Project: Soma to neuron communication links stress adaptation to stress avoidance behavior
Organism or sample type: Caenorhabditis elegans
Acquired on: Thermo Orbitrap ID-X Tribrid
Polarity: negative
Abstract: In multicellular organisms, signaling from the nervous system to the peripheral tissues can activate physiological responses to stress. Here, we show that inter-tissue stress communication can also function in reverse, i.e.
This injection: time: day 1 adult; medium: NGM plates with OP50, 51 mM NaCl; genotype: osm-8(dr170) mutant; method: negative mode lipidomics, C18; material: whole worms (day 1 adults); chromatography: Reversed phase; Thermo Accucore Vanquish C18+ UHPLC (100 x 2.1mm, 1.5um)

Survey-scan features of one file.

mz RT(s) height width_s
372.174 484 4.3e4 21
513.270 484 4.1e4 85
565.286 484 4.1e4 93
476.258 484 4.1e4 29
535.239 484 4.1e4 64
253.181 484 4.0e4 49
906.547 486 1.5e5 11
314.010 486 6.0e4 99
404.200 486 5.7e4 123
874.559 486 5.3e4 12
281.103 486 4.9e4 53
478.274 486 4.2e4 20
445.171 486 4.1e4 12
561.255 486 4.1e4 62
827.518 486 4.0e4 8
605.281 486 4.0e4 23
377.145 486 3.5e4 21
860.601 486 3.4e4 8
439.379 487 1.2e5 12
855.481 487 1.1e5 11
459.187 487 4.4e4 41
309.134 487 4.3e4 24
367.176 487 3.9e4 113
485.312 487 3.9e4 20
734.476 489 1.0e5 9
397.368 489 5.0e4 9
819.517 489 4.5e4 8
605.318 489 4.3e4 82
393.298 490 1.6e5 8
784.492 490 9.3e4 6
763.560 490 6.0e4 8
894.547 490 5.0e4 8
452.177 492 4.5e4 17
494.224 493 4.2e4 37
393.176 493 3.6e4 81
731.486 495 1.5e5 9
777.470 495 1.2e5 8
821.589 498 2.1e5 9
766.502 498 5.1e4 8
439.415 498 4.5e4 6
416.022 498 3.6e4 35
769.502 500 2.0e5 8
610.350 500 5.2e4 8
317.977 500 5.1e4 177
454.193 500 4.2e4 14
258.023 500 3.9e4 11
778.502 501 1.7e5 8
781.502 503 2.3e5 8
445.171 503 3.6e4 20
758.503 504 4.3e4 11
577.233 507 1.3e5 9
637.254 507 9.9e4 9
684.460 507 7.3e4 8
891.550 509 5.9e4 12
607.297 509 3.9e4 30
455.301 509 3.6e4 43
733.481 510 2.2e5 8
970.577 510 2.0e5 14
762.528 510 1.4e5 11
1052.580 510 7.7e4 15
387.275 510 5.6e4 210
515.322 510 5.1e4 18
270.252 510 4.3e4 105
523.276 510 4.2e4 85
874.559 510 4.0e4 8
313.078 512 1.1e5 11
758.533 512 9.1e4 11
273.979 512 4.7e4 18
529.301 512 4.6e4 81
589.323 512 4.5e4 137
369.228 512 4.2e4 91
443.301 512 3.9e4 15
471.296 512 3.8e4 93
483.332 512 3.6e4 24
469.389 512 3.5e4 8
883.532 513 1.8e5 8
795.517 513 1.4e5 9
416.201 515 4.1e4 70
648.445 516 1.5e5 8
662.430 516 7.8e4 6
977.535 516 6.9e4 6
284.122 516 4.9e4 47
672.461 518 1.2e5 9
716.486 518 7.8e4 14
882.547 518 5.1e4 11
797.518 518 4.8e4 11
631.436 519 6.6e4 6
719.486 521 1.0e5 11
839.440 521 9.6e4 11
813.547 521 6.9e4 9
547.239 521 4.2e4 55
436.182 521 3.8e4 11
710.476 522 1.2e5 8
781.501 522 6.3e4 8
302.169 522 3.5e4 11
840.565 524 1.4e5 24
920.562 525 8.5e4 35
579.302 525 4.7e4 11
381.191 525 3.8e4 12
478.237 527 4.1e4 61
